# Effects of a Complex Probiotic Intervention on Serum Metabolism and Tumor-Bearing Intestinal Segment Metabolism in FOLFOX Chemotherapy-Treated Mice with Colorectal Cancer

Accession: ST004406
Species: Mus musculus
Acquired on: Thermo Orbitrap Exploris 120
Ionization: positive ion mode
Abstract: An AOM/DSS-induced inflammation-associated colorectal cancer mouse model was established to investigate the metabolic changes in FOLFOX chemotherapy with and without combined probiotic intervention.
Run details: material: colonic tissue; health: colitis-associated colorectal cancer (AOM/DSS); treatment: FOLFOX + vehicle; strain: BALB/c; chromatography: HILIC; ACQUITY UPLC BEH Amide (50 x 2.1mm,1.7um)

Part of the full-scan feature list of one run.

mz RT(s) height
114.892 89 1.4e5
285.042 89 1.3e5
258.024 89 1.3e5
369.094 89 1.2e5
82.945 89 1.0e5
232.062 89 1.0e5
220.044 89 5.1e5
236.018 89 4.3e5
361.992 89 3.8e5
80.948 89 3.3e5
346.018 89 2.7e5
203.015 89 2.7e5
244.079 89 2.5e5
218.989 89 2.1e5
98.919 89 1.8e5
260.053 89 1.7e5
341.099 89 1.7e5
375.041 89 1.1e5
192.076 89 9.0e4
112.896 90 4.5e5
381.264 90 1.4e5
105.066 90 1.2e5
263.103 90 1.1e5
131.081 91 1.1e5
186.066 91 9.0e4
358.277 91 1.0e5
265.154 92 4.8e5
446.326 92 2.5e5
412.342 92 1.5e5
594.376 92 9.8e4
159.017 92 9.4e4
538.281 93 6.0e5
554.255 93 4.5e5
365.134 93 1.9e5
164.057 93 1.7e5
376.189 93 1.3e5
583.339 93 1.0e5
533.325 93 1.3e6
480.277 93 7.1e5
516.299 93 5.6e5
271.092 93 4.7e5
576.237 93 2.4e5
560.264 93 1.3e5
498.289 93 9.9e4
592.210 93 9.2e4
263.142 94 5.4e5
807.636 94 4.4e5
561.356 94 1.9e5
175.954 94 1.1e5
155.054 94 1.1e5
141.999 95 1.1e6
336.101 95 3.6e5
185.963 95 3.6e5
201.937 95 3.4e5
217.911 95 1.8e5
356.262 95 1.6e5
143.995 95 1.3e5
318.181 95 1.2e5
438.297 95 1.1e5
123.988 95 1.1e5
186.112 95 2.6e5
422.325 95 2.5e5
244.129 95 1.5e5
168.065 95 9.9e4
196.083 95 9.0e4
398.326 96 1.5e6
225.090 96 4.9e5
835.665 96 4.2e5
219.076 96 2.6e5
851.638 96 2.3e5
229.060 96 1.8e5
245.034 96 1.3e5
244.190 96 1.3e5
330.012 96 1.2e5
809.653 97 9.4e5
833.651 97 5.4e5
849.625 97 3.0e5
182.048 97 2.6e5
204.069 97 1.6e5
799.668 97 1.3e5
831.634 97 1.2e5
90.186 97 1.1e5
315.041 97 9.2e4
312.130 98 8.4e5
785.652 98 6.8e5
386.326 98 6.3e5
464.386 98 4.4e5
440.337 98 2.9e5
743.546 98 2.3e5
180.088 98 2.2e5
394.295 98 1.9e5
350.086 98 1.8e5
332.262 98 1.2e5
165.047 98 1.0e5
334.112 98 9.9e4
783.637 98 9.5e5
396.311 98 2.6e5
227.114 98 2.5e5
805.621 98 1.6e5
408.214 98 9.4e4
335.127 99 2.9e5
380.185 99 1.9e5
781.621 99 1.6e5
326.138 99 1.0e5
373.083 99 9.1e4
757.622 100 1.2e6
123.941 100 7.8e5
759.635 100 4.6e5
358.295 100 4.5e5
275.048 100 2.1e5
779.604 100 1.7e5
309.870 100 1.2e5
113.054 100 1.0e5
134.032 100 1.0e5
382.295 100 1.0e5
181.899 100 9.4e4
184.003 100 1.0e6
107.967 100 9.3e5
139.915 100 7.7e5
370.295 100 7.1e5
392.279 100 4.2e5
258.160 100 3.8e5
245.074 100 2.5e5
224.892 100 2.4e5
311.069 100 2.4e5
438.321 100 2.4e5
208.918 100 2.3e5
141.005 100 1.6e5
415.291 100 1.4e5
240.866 100 1.1e5
168.025 101 7.4e5
336.070 101 5.9e5
320.097 101 4.5e5
142.976 101 2.0e5
743.607 101 1.1e5
387.041 101 9.1e4
264.107 102 7.4e5
292.144 102 4.4e5
286.090 102 3.4e5
436.355 102 2.2e5
236.033 102 1.7e5
100.050 102 1.6e5
395.241 102 1.1e5
170.023 102 1.0e5
751.573 102 9.5e5
273.073 102 9.2e5
753.588 102 7.8e5
280.175 102 7.3e5
126.066 102 6.7e5
767.545 102 6.0e5
769.561 102 5.7e5
600.401 102 4.9e5
329.149 102 4.2e5
242.113 102 3.3e5
113.071 102 3.1e5
81.066 102 3.1e5
81.290 102 2.4e5
115.086 102 1.7e5
81.178 102 1.2e5
308.043 102 1.2e5
304.075 102 9.8e4
717.590 103 1.4e6
217.107 103 6.7e5
302.214 103 5.6e5
173.081 103 4.7e5
235.117 103 4.3e5
244.144 103 4.0e5
252.144 103 3.0e5
598.387 103 2.5e5
291.080 103 1.7e5
209.052 103 1.6e5
112.087 103 1.2e5
714.560 104 1.4e6
78.398 104 1.1e6
826.508 104 1.1e6
726.057 104 1.0e6
722.546 104 8.6e5
810.533 104 8.5e5
80.618 104 8.1e5
82.393 104 6.0e5
788.540 104 3.3e5
596.371 104 3.3e5
80.729 104 3.1e5
368.279 104 2.7e5
391.777 104 2.6e5
757.553 104 2.0e5
781.550 104 2.0e5
187.050 104 1.9e5
521.378 104 1.9e5
274.093 104 1.5e5
204.077 104 1.4e5
167.154 104 1.2e5
141.983 104 1.0e5
610.326 104 8.1e5
594.352 104 7.6e5
78.063 104 5.5e5
842.481 104 3.9e5
804.518 104 3.7e5
761.625 104 3.5e5
410.290 104 3.4e5
